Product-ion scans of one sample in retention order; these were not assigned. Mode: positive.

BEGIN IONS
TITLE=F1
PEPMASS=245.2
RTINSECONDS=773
175.8 100
END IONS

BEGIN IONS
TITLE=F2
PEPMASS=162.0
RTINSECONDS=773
57.9 100
57.9 60
58.9 13
END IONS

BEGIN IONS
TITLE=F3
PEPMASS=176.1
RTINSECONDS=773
55.9 96
72.9 100
83.9 39
145.0 77
END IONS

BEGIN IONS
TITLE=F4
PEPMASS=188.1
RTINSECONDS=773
56.9 27
67.0 5
92.0 11
93.0 100
101.9 30
106.0 55
170.0 15
188.0 57
END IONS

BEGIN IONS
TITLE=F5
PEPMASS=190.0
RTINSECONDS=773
71.9 100
163.1 100
END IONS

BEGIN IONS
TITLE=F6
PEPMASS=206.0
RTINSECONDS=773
72.9 100
END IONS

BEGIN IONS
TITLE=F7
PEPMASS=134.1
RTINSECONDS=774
57.9 94
74.9 100
77.0 22
106.0 34
118.0 18
END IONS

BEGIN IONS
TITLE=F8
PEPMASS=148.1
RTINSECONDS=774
77.0 23
91.0 100
148.0 96
END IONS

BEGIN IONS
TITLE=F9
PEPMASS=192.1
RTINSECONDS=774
91.0 100
105.0 90
END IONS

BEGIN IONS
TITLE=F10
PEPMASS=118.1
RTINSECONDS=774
55.9 33
57.9 25
58.0 77
59.0 75
59.9 95
71.9 9
72.9 52
76.9 100
89.9 11
98.9 17
118.0 12
END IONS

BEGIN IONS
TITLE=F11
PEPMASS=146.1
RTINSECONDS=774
55.9 37
56.9 26
59.9 96
72.9 68
100.9 100
101.9 50
END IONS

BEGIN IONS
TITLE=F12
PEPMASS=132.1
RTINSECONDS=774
55.9 31
57.0 13
58.0 4
59.9 14
62.9 100
71.9 20
72.9 35
73.9 10
73.9 5
89.9 6
132.1 7
END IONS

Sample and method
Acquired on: ABI Sciex 5600 TripleTOF
Preparation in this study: Serum (25 µL) extracted with ice-cold methanol containing deuterated internal standards, dried, redissolved in 10% acetonitrile; reversed-phase C18 UPLC (BEH, 100 x 2.1 mm, 1.7 µm) on ABI Sciex 5600 TripleTOF.
Run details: material: tryptophan metabolite calibration standards; run type: standard; method: reversed phase C18 UPLC, ABI Sciex 5600 TripleTOF; diluted factor: 1; chromatography: Reversed phase; ACQUITY UPLC BEH C18 (100 x 2.1mm,1.7um)
Title: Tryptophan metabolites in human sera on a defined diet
